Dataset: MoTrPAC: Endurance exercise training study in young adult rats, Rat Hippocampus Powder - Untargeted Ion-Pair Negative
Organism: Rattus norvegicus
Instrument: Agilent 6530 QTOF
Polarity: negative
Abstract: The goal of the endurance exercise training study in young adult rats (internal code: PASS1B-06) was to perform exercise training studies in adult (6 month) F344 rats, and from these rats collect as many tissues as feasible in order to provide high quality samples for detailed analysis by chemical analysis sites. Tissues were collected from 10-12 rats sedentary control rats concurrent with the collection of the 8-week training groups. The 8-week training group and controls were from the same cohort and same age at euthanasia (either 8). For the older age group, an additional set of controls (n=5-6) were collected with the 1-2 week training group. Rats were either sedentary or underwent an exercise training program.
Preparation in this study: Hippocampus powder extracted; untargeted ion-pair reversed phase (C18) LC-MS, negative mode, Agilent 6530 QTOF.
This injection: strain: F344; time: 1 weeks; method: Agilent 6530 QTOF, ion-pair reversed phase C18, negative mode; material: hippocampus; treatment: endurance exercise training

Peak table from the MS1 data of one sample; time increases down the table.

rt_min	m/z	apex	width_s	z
0.19	698.946	1.1e3	8	-
0.20	552.890	1.0e3	7	-
0.24	574.951	1.3e3	13	-
0.24	622.960	1.1e3	6	-
0.25	610.904	1.1e3	50	-
0.30	622.971	1.0e3	12	-
0.35	650.926	1.1e3	14	-
0.37	552.884	1.2e3	18	-
0.37	578.930	1.1e3	8	-
0.40	736.882	1.0e3	9	-
0.42	616.929	1.4e3	18	-
0.42	618.917	1.3e3	21	-
0.53	596.953	1.1e3	15	-
0.73	552.887	1.2e3	16	-
0.73	558.964	1.2e3	31	-
0.75	534.917	1.4e3	51	-
0.80	658.937	1.2e3	22	-
0.80	540.972	1.2e3	28	-
0.80	518.952	1.1e3	31	-
0.82	700.929	1.1e3	23	-
0.83	692.912	1.0e3	16	-
0.87	640.953	1.2e3	7	-
0.87	522.973	1.1e3	10	-
0.88	216.855	1.1e3	9	-
0.90	576.939	1.2e3	36	-
0.95	116.929	3.0e3	17	-
0.95	604.972	1.1e3	37	-
0.97	158.939	1.9e3	5	-
0.98	1037.931	2.4e3	30	-
1.00	946.974	2.7e3	10	-
1.05	1198.944	2.4e3	9	-
1.08	480.002	4.3e3	7	-
1.08	1050.913	4.3e3	7	-
1.08	1018.953	4.1e3	10	-
1.10	299.013	4.1e3	6	-
1.10	1148.895	3.2e3	8	-
1.10	1038.823	2.5e3	4	-
1.12	1129.884	4.9e3	4	2
1.12	1178.878	4.7e3	7	-
1.12	1195.902	4.7e3	4	-
1.12	1147.915	4.6e3	4	-
1.12	1106.977	4.3e3	6	-
1.12	1122.397	3.8e3	4	-
1.12	1115.410	3.8e3	4	2
1.12	983.912	3.8e3	4	-
1.12	1106.422	3.7e3	7	-
1.12	1015.928	3.7e3	4	-
1.12	1137.876	3.7e3	4	-
1.12	1047.878	3.6e3	4	-
1.12	1155.407	3.6e3	4	-
1.12	1163.404	3.6e3	4	-
1.12	1181.374	3.3e3	4	2
1.12	1165.900	3.3e3	4	-
1.12	158.997	3.2e3	4	-
1.12	602.978	3.1e3	6	-
1.12	1026.978	3.1e3	6	-
1.12	1096.873	2.9e3	6	-
1.12	1179.379	2.8e3	7	-
1.12	1081.397	2.8e3	4	-
1.12	950.893	2.4e3	7	-
1.12	1142.940	2.4e3	7	-
1.12	813.039	2.4e3	5	-
1.12	1099.928	2.4e3	4	-
1.12	992.405	2.3e3	6	-
1.12	1194.870	2.3e3	4	-
1.13	829.022	5.2e3	5	-
1.13	649.033	4.9e3	6	-
1.13	1164.401	4.5e3	4	1
1.13	1197.412	4.5e3	4	2
1.13	1097.874	4.3e3	5	-
1.13	1009.001	4.3e3	12	-
1.13	731.040	4.2e3	5	-
1.13	1016.931	4.1e3	7	1
1.13	1064.918	4.0e3	4	-
1.13	1139.371	3.4e3	4	-
1.13	864.972	3.4e3	9	-
1.13	896.997	3.1e3	5	-
1.13	1124.398	3.1e3	5	-
1.13	469.049	2.8e3	5	-
1.13	748.877	2.8e3	7	-
1.13	928.998	2.8e3	6	-
1.13	1187.363	2.7e3	4	-
1.13	1139.431	2.6e3	7	-
1.13	1149.914	2.0e3	8	-
1.13	158.004	1.8e3	6	-
1.13	1108.978	1.8e3	5	-
1.22	242.080	2.3e3	3	-
1.23	659.267	5.2e3	3	-
1.23	278.982	4.5e3	4	-
1.23	669.094	3.6e3	6	-
1.23	286.978	3.4e3	3	-
1.23	614.174	3.4e3	3	-
1.23	361.138	2.7e3	4	-
1.23	667.230	2.5e3	4	-
1.25	410.127	3.6e3	5	-
1.25	884.163	3.4e3	4	-
1.25	271.004	3.0e3	7	-
1.25	653.120	2.7e3	5	-
1.25	521.033	2.5e3	7	-
1.25	765.226	2.5e3	4	-
1.25	508.128	2.4e3	5	-
1.25	459.141	2.2e3	4	-
1.25	864.204	2.1e3	5	-
1.25	634.134	1.5e3	4	-
1.27	1015.253	3.7e3	4	-
1.27	331.093	2.5e3	6	-
1.27	591.091	2.5e3	4	-
1.28	464.078	1.3e3	5	-
1.28	666.212	1.2e3	6	-
1.28	132.924	1.1e3	7	-
1.30	1162.457	5.0e3	4	-
1.30	507.146	4.7e3	7	-
1.30	601.202	4.1e3	4	-
1.30	726.216	4.1e3	4	-
1.30	1156.402	3.6e3	3	-
1.30	470.133	1.9e3	4	-
1.30	857.286	1.7e3	4	-
1.30	1119.423	1.7e3	3	-
1.30	664.305	1.5e3	4	-
1.32	1073.395	3.7e3	6	1
1.32	669.341	2.5e3	4	-
1.32	364.092	2.0e3	6	-
1.32	519.219	1.9e3	6	-
1.32	276.131	1.8e3	4	-
1.32	800.408	1.5e3	4	-
1.32	738.324	1.5e3	4	-
1.32	863.341	1.4e3	4	-
1.32	192.088	1.1e3	7	-
1.32	831.257	1.1e3	6	-
1.33	1041.492	5.1e3	4	1
1.33	1079.449	3.2e3	5	1
1.33	407.202	2.5e3	3	-
1.33	283.115	1.8e3	6	-
1.33	669.200	1.5e3	6	-
1.33	476.187	1.5e3	4	-
1.33	1193.619	1.3e3	4	-
1.33	664.210	1.3e3	6	-
1.35	1045.011	4.9e3	7	1
1.35	595.317	4.5e3	4	-
1.35	277.059	2.1e3	5	-
1.35	539.198	1.8e3	5	-
1.35	670.267	1.6e3	4	-
1.35	692.296	1.5e3	4	-
1.35	869.395	1.5e3	4	-
1.35	1057.420	1.5e3	5	-
1.35	634.232	1.3e3	4	-
1.37	472.179	4.9e3	5	-
1.37	487.179	2.7e3	5	-
1.37	796.285	1.4e3	5	-
1.37	665.219	1.1e3	4	-
1.38	837.406	3.7e3	4	-
1.38	468.140	1.1e3	8	-
1.40	313.128	5.0e3	4	-
1.40	716.286	4.9e3	3	-
1.40	847.356	4.9e3	5	-
1.40	307.074	4.6e3	4	-
1.40	265.027	4.3e3	4	-
1.40	454.145	4.2e3	5	-
1.40	437.075	3.7e3	5	-
1.42	726.236	5.1e3	4	1
1.42	637.213	4.4e3	4	-
1.42	448.092	3.9e3	4	-
1.42	867.254	3.8e3	4	-
1.42	455.085	3.6e3	6	-
1.42	857.305	3.1e3	4	-
1.42	482.129	2.4e3	5	-
1.42	768.282	2.3e3	4	-
1.42	879.286	2.0e3	4	-
1.42	242.080	1.9e3	5	-
1.42	684.189	1.8e3	4	-
1.42	607.198	1.5e3	4	-
1.42	496.193	1.3e3	5	-
1.42	397.116	1.3e3	7	-
1.43	877.204	5.1e3	6	1
1.43	78.960	4.2e3	16	-
1.43	778.232	4.0e3	6	1
1.43	553.119	3.5e3	4	-
1.43	758.168	3.2e3	5	-
1.43	835.157	3.0e3	4	1
1.43	1050.319	2.4e3	4	-
1.43	909.301	2.4e3	5	-
1.43	889.235	2.4e3	4	1
1.43	506.144	2.3e3	15	-
1.43	1191.336	1.8e3	4	-
1.43	905.205	1.7e3	4	-
1.43	748.216	1.7e3	5	-
1.43	941.232	1.5e3	6	-
1.43	825.207	1.5e3	4	-
1.43	988.209	1.4e3	4	-
1.43	633.121	1.3e3	4	-
1.43	1072.299	1.2e3	6	-
1.43	931.281	1.1e3	5	-
1.43	1088.270	1.1e3	4	-
1.45	1018.223	3.8e3	6	-
1.45	899.186	3.4e3	5	-
1.45	919.250	3.4e3	6	-
1.45	1060.269	3.3e3	6	1
1.45	1040.204	3.0e3	5	-
1.45	422.051	2.7e3	15	-
1.45	857.137	2.6e3	4	-
1.45	1159.241	2.5e3	5	-
1.45	1181.223	2.3e3	6	-
1.45	716.119	1.9e3	6	-
1.45	774.138	1.9e3	4	-
1.45	873.108	1.8e3	5	-
1.45	1082.251	1.7e3	6	-
1.45	976.175	1.7e3	5	-
1.45	1014.123	1.5e3	6	-
1.45	1030.253	1.5e3	5	-
1.45	937.138	1.4e3	5	-
1.45	732.091	1.4e3	5	-
1.45	1098.221	1.3e3	5	-
1.45	800.214	1.2e3	5	-
1.45	1155.151	1.1e3	6	-
1.45	1020.139	1.1e3	6	-
1.45	1052.234	1.1e3	7	-
1.47	998.158	2.6e3	5	1
1.47	465.100	2.5e3	12	-
1.47	1056.172	2.3e3	5	-
1.47	1078.158	2.0e3	5	-
1.47	1139.179	1.8e3	6	-
1.47	1197.192	1.5e3	5	-
1.47	1062.189	1.1e3	7	-
1.47	1036.111	1.1e3	7	-
1.48	174.042	2.4e3	10	-
1.48	830.228	1.4e3	10	-
1.48	826.135	1.3e3	12	-
1.48	989.136	1.3e3	14	-
1.48	477.971	1.1e3	18	-
1.48	910.139	1.1e3	13	-
1.48	993.231	1.0e3	7	-
1.50	925.105	3.8e3	14	1
1.50	314.029	3.1e3	8	-
1.50	1108.172	2.6e3	8	-
1.50	967.154	2.2e3	9	-
1.50	790.099	1.9e3	15	-
1.50	971.247	1.7e3	12	1
1.50	802.057	1.4e3	11	-
1.50	1114.184	1.4e3	12	-
1.50	1150.124	1.4e3	12	-
1.50	173.010	1.4e3	9	-
1.50	824.040	1.2e3	18	-
1.50	1067.127	1.2e3	13	-
1.50	669.144	1.1e3	9	-
1.52	1050.154	4.9e3	13	1
1.52	627.098	4.4e3	15	1
1.52	647.163	4.3e3	10	1
1.52	784.088	3.1e3	15	1
1.52	951.183	2.9e3	12	1
1.52	947.089	2.8e3	14	1
1.52	1112.267	1.8e3	9	1
1.52	1130.153	1.4e3	13	-
1.52	1084.090	1.3e3	15	-
1.52	1126.137	1.3e3	10	-
1.52	1150.214	1.1e3	9	-
1.53	1191.173	5.1e3	11	1
1.53	1169.191	3.9e3	12	1
1.53	1092.202	3.4e3	9	1
1.53	810.164	2.6e3	9	-
1.53	606.119	2.5e3	13	1
1.53	314.028	2.5e3	16	-
1.53	643.070	2.4e3	15	-
1.53	1106.075	1.7e3	14	1
1.53	1110.088	1.6e3	17	-
1.53	1148.130	1.2e3	9	-
1.53	973.164	1.2e3	14	-
1.55	726.070	4.0e3	13	1
1.55	986.126	3.9e3	11	1
1.55	746.135	3.5e3	13	1
1.55	742.040	3.0e3	14	-
1.55	563.069	2.9e3	13	-
1.55	1072.136	2.2e3	13	-
1.55	486.078	2.2e3	13	-
1.55	965.056	1.5e3	17	-
1.55	1009.108	1.5e3	12	1
1.55	661.041	1.4e3	6	-
1.55	923.010	1.4e3	11	-
1.55	943.071	1.2e3	15	-
1.55	649.079	1.2e3	15	-
1.55	562.069	1.1e3	16	-
1.57	1127.144	3.8e3	11	1
1.57	585.050	3.7e3	17	1
1.57	1024.077	3.2e3	10	1
1.57	460.004	3.1e3	18	-
1.57	1088.106	3.0e3	13	1
1.57	1171.107	2.6e3	12	1
1.57	318.986	2.4e3	16	-
1.57	806.070	2.2e3	16	-
1.57	1062.022	1.3e3	28	-
1.57	1104.076	1.1e3	12	-
1.57	665.051	1.1e3	18	-
1.58	303.013	4.6e3	20	-
1.58	1149.125	4.4e3	11	-
1.58	1066.123	3.3e3	14	-
1.58	1046.060	2.6e3	15	-
1.58	1030.090	2.4e3	13	-
1.58	901.026	1.8e3	12	-
1.58	618.989	1.4e3	15	-
1.58	781.990	1.2e3	16	-
1.58	1193.171	1.2e3	9	-
1.58	1144.025	1.0e3	11	-
1.60	1008.107	4.2e3	13	-
1.60	867.089	4.2e3	14	1
1.60	1165.094	3.3e3	10	1
1.60	764.022	2.9e3	13	1
1.60	931.117	2.3e3	14	-
1.60	1064.029	1.2e3	13	-
1.60	760.009	1.1e3	15	-
1.60	1126.057	1.1e3	15	-
1.60	1101.978	1.0e3	13	-
1.62	601.021	3.4e3	13	1
1.62	623.004	3.1e3	12	-
1.62	748.052	2.7e3	14	1
1.62	1187.078	2.7e3	12	1
1.62	883.058	2.7e3	13	1
1.62	982.992	2.2e3	38	-
1.62	1052.072	1.7e3	12	-
1.62	1084.012	1.1e3	18	-
1.62	1003.009	1.1e3	11	-
1.62	963.060	1.1e3	16	-
1.63	905.040	3.3e3	12	-
1.63	239.937	2.9e3	19	-
1.63	927.022	2.2e3	11	-
1.63	889.071	2.2e3	14	1
1.63	1068.039	1.8e3	14	-
1.63	911.052	1.7e3	10	-
1.63	991.047	1.3e3	10	-
1.63	1128.058	1.2e3	14	-
1.63	925.005	1.1e3	14	-
1.65	607.033	2.8e3	16	-
1.65	383.098	1.8e3	8	-
1.65	1193.092	1.6e3	11	-
1.65	1132.070	1.4e3	9	-
1.65	770.034	1.4e3	17	-
1.65	779.992	1.3e3	15	-
1.65	828.051	1.2e3	7	-
1.65	960.962	1.1e3	12	-
1.67	969.068	1.6e3	14	1
1.67	949.005	1.6e3	9	-
1.67	942.993	1.5e3	9	-
1.67	921.007	1.4e3	12	-
1.67	1041.039	1.3e3	37	-
1.67	1094.118	1.3e3	17	-
1.67	1105.993	1.1e3	13	-
1.68	466.014	1.8e3	19	-
1.68	786.004	1.7e3	13	-
1.68	243.063	1.6e3	12	-
1.68	481.986	1.5e3	17	-
1.68	1090.020	1.3e3	11	-
1.68	964.973	1.1e3	17	-
1.68	629.015	1.0e3	12	-
1.70	644.987	1.2e3	12	-
1.73	401.987	1.1e3	16	-
1.77	111.021	2.3e3	12	-
1.77	319.078	1.7e3	9	-
1.77	563.996	1.4e3	12	-
1.77	488.012	1.0e3	6	-
1.78	148.044	2.9e3	7	-
1.80	117.929	2.2e3	9	-
1.80	114.935	1.3e3	18	-
1.80	490.017	1.1e3	7	-
1.80	477.065	1.1e3	7	-
1.80	1052.942	1.0e3	18	-
1.82	230.047	2.5e3	10	-
1.82	957.969	1.5e3	62	-
1.82	306.034	1.3e3	9	-
1.82	388.038	1.3e3	11	-
1.83	552.042	1.0e3	12	-
1.85	470.040	1.5e3	11	-
1.85	570.012	1.3e3	11	-
1.85	732.926	1.2e3	5	-
1.87	234.976	1.5e3	14	-
1.87	482.980	1.2e3	18	-
1.87	580.987	1.1e3	10	-
1.87	565.990	1.1e3	4	-
1.88	1037.931	4.9e3	104	-
1.88	478.985	1.1e3	6	-
1.90	141.017	3.1e3	11	-
1.90	381.010	1.4e3	24	-
1.90	562.991	1.2e3	8	-
1.92	474.969	2.4e3	19	-
1.92	558.966	1.5e3	19	-
1.92	476.970	1.2e3	16	-
1.93	1051.948	1.6e3	36	-
1.93	456.998	1.3e3	17	-
1.93	658.954	1.1e3	12	-
1.95	463.013	2.7e3	18	-
1.95	556.973	2.5e3	17	-
1.95	545.015	2.1e3	16	-
1.95	217.003	2.1e3	25	-
1.95	539.000	1.9e3	18	-
1.95	480.985	1.9e3	14	-
1.95	640.970	1.1e3	16	-
1.97	638.974	2.0e3	19	-
1.97	592.938	1.9e3	9	-
1.97	414.979	1.1e3	8	-
1.98	397.006	2.8e3	11	-
1.98	479.007	2.1e3	9	-
1.98	299.007	1.9e3	23	-
1.98	561.002	1.4e3	17	-
